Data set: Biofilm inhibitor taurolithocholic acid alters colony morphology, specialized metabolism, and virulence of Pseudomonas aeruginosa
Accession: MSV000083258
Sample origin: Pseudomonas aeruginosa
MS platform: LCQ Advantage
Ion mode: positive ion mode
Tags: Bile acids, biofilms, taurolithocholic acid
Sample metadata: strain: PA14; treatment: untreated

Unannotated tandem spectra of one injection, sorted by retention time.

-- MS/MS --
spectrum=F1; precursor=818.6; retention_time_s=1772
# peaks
354.9 | 386
562.3 | 71
596.0 | 148
622.1 | 999
623.3 | 374
623.9 | 252
637.4 | 239
688.9 | 207
773.0 | 186
775.0 | 305
808.5 | 618
809.5 | 69

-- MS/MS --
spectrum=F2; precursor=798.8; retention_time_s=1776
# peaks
591.5 | 166
732.1 | 410
751.8 | 95
753.5 | 41
757.4 | 455
797.0 | 135
798.5 | 647
799.2 | 999

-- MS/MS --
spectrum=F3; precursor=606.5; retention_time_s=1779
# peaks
362.8 | 23
410.2 | 30
417.6 | 21
419.3 | 41
426.3 | 43
484.1 | 40
492.9 | 34
493.6 | 243
549.6 | 999
550.2 | 211
594.6 | 21
596.1 | 27
606.3 | 157

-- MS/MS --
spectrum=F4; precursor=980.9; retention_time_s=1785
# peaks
280.8 | 83
297.9 | 146
298.7 | 128
324.9 | 113
340.7 | 159
342.1 | 149
354.6 | 438
355.8 | 368
357.8 | 211
358.6 | 411
359.3 | 117
372.0 | 84
428.7 | 999
429.7 | 741
446.0 | 82
502.8 | 618
503.6 | 310
981.1 | 75

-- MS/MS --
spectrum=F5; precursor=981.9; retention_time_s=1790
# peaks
280.8 | 370
298.1 | 341
299.4 | 208
300.3 | 134
327.0 | 141
342.5 | 160
354.9 | 287
356.9 | 192
358.4 | 698
359.2 | 306
416.8 | 145
428.7 | 999
429.6 | 549
430.7 | 635
502.6 | 546
503.7 | 420
504.7 | 388
946.7 | 201

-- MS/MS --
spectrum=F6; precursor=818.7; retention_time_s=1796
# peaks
307.0 | 249
331.0 | 221
410.7 | 261
542.3 | 488
548.0 | 160
552.3 | 189
622.0 | 453
690.6 | 233
742.9 | 248
756.8 | 325
765.4 | 146
767.2 | 999
772.8 | 348
773.4 | 703
785.8 | 223
786.6 | 286
787.3 | 139
789.1 | 286

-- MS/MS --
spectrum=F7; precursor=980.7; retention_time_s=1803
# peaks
280.6 | 320
281.7 | 150
298.1 | 434
299.3 | 290
325.0 | 377
326.0 | 334
327.1 | 142
328.1 | 139
341.8 | 154
354.7 | 420
355.9 | 285
358.4 | 556
359.4 | 216
414.6 | 267
428.7 | 999
429.6 | 540
502.7 | 537
503.7 | 453
